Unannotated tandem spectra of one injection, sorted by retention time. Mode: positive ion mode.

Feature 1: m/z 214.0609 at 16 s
**+++ (>30%)** 214.059
**++ (5-30%)** 84.961	156.011	190.005	210.027
**+ (<5%)** 90.053	110.065	112.039	155.052	169.035	192.999	195.062	197.020	198.044	205.066

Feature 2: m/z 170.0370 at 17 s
**+++ (>30%)** 152.033
**++ (5-30%)** 78.062	84.082	105.858	112.084	124.026	126.105	130.092	134.054	136.078	151.054	152.072	153.041	156.076
**+ (<5%)** 125.072	160.036

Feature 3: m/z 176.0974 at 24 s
**+++ (>30%)** 130.050	130.088	159.077	176.095
**++ (5-30%)** 84.045	100.996	118.087	130.964	149.015	160.081
**+ (<5%)** 87.028	111.059	111.997	113.071	116.070	117.074	129.102	132.003	133.101	134.046	153.018	158.082

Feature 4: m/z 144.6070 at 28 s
**+++ (>30%)** 86.096	99.041	103.002	112.086	116.075

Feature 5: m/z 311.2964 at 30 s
**+++ (>30%)** 132.103	136.076	165.055	182.083	265.254	311.297
**++ (5-30%)** 94.070	121.101	132.079	135.118	149.127	175.001	175.114	175.153	176.091	215.082	247.248	248.248	263.236	276.093	294.099	296.112

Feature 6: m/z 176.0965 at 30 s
**+++ (>30%)** 84.044	130.050	130.088	159.077	176.096
**++ (5-30%)** 82.065	84.080	84.959	113.040	113.070	116.080	118.084	120.084	129.100	131.003	131.085	134.976	146.994	149.018	158.045	158.090	160.086

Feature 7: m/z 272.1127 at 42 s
**+++ (>30%)** 272.114
**++ (5-30%)** 86.095	89.043	91.008	116.071	121.081	152.986	159.032	166.089	166.123	167.996	169.134	173.097	173.125	191.107	204.949	239.160	243.046	253.066	253.127	255.139	266.899

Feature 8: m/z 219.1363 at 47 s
**+++ (>30%)** 132.103	201.130	219.140
**++ (5-30%)** 81.070	86.095	86.989	87.100	130.091	145.057	146.060	148.121	157.136	173.129	174.064	175.057	177.010	181.131	182.877	184.053	186.068	190.962	195.020

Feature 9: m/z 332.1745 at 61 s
**+++ (>30%)** 120.083	166.088
**++ (5-30%)** 86.096	149.062	175.111	186.096	201.094	217.086	219.102	223.975	228.135	237.175	299.164	312.216	313.189	316.171
**+ (<5%)** 116.065	146.064	147.037	171.080	205.113	293.125

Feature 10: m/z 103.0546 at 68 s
**+++ (>30%)** 103.055
**++ (5-30%)** 102.048	102.090	103.028

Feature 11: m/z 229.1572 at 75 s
**+++ (>30%)** 86.094	229.160
**++ (5-30%)** 90.049	98.061	110.073	112.051	113.109	114.053	116.076	126.030	127.053	129.067	150.018	155.118	159.114	164.033	167.922	183.156	202.049	210.074	214.162	225.088

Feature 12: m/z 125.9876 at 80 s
**+++ (>30%)** 84.959
**++ (5-30%)** 78.981	96.079	102.970	102.999	110.973	122.986	125.986

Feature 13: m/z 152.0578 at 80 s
**+++ (>30%)** 152.060
**++ (5-30%)** 90.942	110.033	131.089	135.030	135.094	140.032
**+ (<5%)** 136.040	138.984	139.091

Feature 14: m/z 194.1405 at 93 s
**+++ (>30%)** 86.096	135.045	175.122
**++ (5-30%)** 84.083	87.100	116.068	120.085	124.052	124.112	130.067	130.092	132.109	142.100	147.114	148.996	149.045	154.029	159.079	164.990	172.122	176.125	187.100

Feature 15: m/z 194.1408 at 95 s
**+++ (>30%)** 86.096	175.121	194.141
**++ (5-30%)** 84.079	100.077	104.055	110.073	120.042	130.100	135.044	139.088	147.119	150.055	158.098	159.093	170.062	170.975	171.993	172.124	175.084	180.108	185.168

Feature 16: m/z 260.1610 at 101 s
**+++ (>30%)** 86.096	129.067	132.103	143.120	171.116	175.121	243.136	260.157
**++ (5-30%)** 84.079	87.102	120.079	130.087	136.078	144.086	147.113	158.094	187.115	197.133	214.143	215.148	226.122	241.147

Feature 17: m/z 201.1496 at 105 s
**+++ (>30%)** 86.096	175.122	201.149
**++ (5-30%)** 116.073	129.103	195.969
**+ (<5%)** 84.082	101.106	110.075	112.084	156.109	158.096	192.124	193.135

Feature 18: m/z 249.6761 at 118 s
**+++ (>30%)** 86.096	199.183	227.176
**++ (5-30%)** 87.099	175.121	200.186	228.180
**+ (<5%)** 140.086	158.094	248.101

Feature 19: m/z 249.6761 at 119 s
**+++ (>30%)** 86.096	175.120	199.182	227.178
**++ (5-30%)** 158.094	200.186	228.179
**+ (<5%)** 87.101	110.070	112.088	116.072	130.090	147.114	242.166	248.156

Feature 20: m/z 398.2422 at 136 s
**+++ (>30%)** 86.096	199.182	227.177	398.240
**++ (5-30%)** 120.080	141.104	173.095	175.120	200.185	215.141	228.180	229.156	250.143	285.159	298.213	341.698	384.190	395.719	396.207	396.717
**+ (<5%)** 136.077	253.131

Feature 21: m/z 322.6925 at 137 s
**+++ (>30%)** 86.096	229.119
**++ (5-30%)** 120.083	130.094	136.076	143.119	157.138	158.094	175.120	185.099	201.125	202.128	215.115	232.142	303.179	313.686	322.692
**+ (<5%)** 84.081	116.071	129.104	244.169	314.179

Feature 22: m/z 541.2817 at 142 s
**+++ (>30%)** 187.146	215.140	541.281
**++ (5-30%)** 86.097	120.083	129.104	136.076	147.113	188.148	197.128	258.148	275.173	278.120	366.132	480.175	532.278	539.262	539.767
**+ (<5%)** 143.120	155.084	251.108	538.282

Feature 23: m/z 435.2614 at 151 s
**+++ (>30%)** 185.167	213.161	329.185
**++ (5-30%)** 86.096	120.081	129.101	186.171	199.112	204.139	214.166	215.140	227.106	329.688	330.183	435.261
**+ (<5%)** 201.125	233.154	301.153	318.183	340.189	431.264	433.246

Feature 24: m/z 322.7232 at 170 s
**+++ (>30%)** 86.096	143.119	171.115
**++ (5-30%)** 129.104	130.087	144.125	147.115	164.073	172.118	182.082	187.147	197.130	215.142	260.204	294.214	322.725
**+ (<5%)** 75.055	84.080	169.137	183.087	188.147	313.719

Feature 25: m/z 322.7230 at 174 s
**+++ (>30%)** 86.096	143.119	171.114
**++ (5-30%)** 120.082	129.104	130.087	144.122	147.114	182.084	187.145	215.141	260.203	322.723
**+ (<5%)** 164.073	172.119	197.128	294.215	321.165	321.220

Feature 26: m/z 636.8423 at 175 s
**+++ (>30%)** 636.845
**++ (5-30%)** 86.096	102.055	120.079	129.102	136.078	202.087	204.135	227.103	229.157	230.079	243.145	249.165	261.165	359.122	430.301	633.325	633.840	634.256	634.341	634.373	634.826

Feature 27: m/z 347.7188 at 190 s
**+++ (>30%)** 86.096	132.103	251.156	282.172
**++ (5-30%)** 110.072	120.081	138.065	178.136	185.129	203.140	213.127	223.160	233.141	233.167	242.155	252.158	268.181	292.213	300.173	302.165	344.175	346.214

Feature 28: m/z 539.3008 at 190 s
**+++ (>30%)** 86.096	432.721	433.226
**++ (5-30%)** 120.082	129.104	136.078	159.090	171.117	175.121	185.129	185.169	211.147	213.127	213.163	227.180	233.131	433.729	531.270	536.224	537.235	537.311	539.298

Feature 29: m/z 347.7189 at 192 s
**+++ (>30%)** 86.096	110.072	132.103	203.140	223.157	251.153
**++ (5-30%)** 120.081	133.107	138.069	158.061	176.117	178.137	179.107	179.139	190.111	206.131	233.145	247.151	268.174	282.167	302.164	347.718

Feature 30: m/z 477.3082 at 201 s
**+++ (>30%)** 86.096	199.183	227.177	340.263	364.224	477.308
**++ (5-30%)** 147.115	155.083	200.186	215.142	228.181	284.126	307.682	341.267	364.729	397.210	475.293
**+ (<5%)** 120.082	129.104	218.149	256.132	369.214

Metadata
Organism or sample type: Mus musculus
Instrument: maXis
Preparation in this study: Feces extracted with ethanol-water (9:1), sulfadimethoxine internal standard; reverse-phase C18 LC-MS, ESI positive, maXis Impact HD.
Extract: ethanol-water (9:1)
Material: feces
Genotype: Cd8a knockout
Antibiotics: none
Health: obese, CD8KO
Treatment: high-fat diet
Time: 11 months
Method: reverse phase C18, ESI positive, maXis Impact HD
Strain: C57Bl/6
Title: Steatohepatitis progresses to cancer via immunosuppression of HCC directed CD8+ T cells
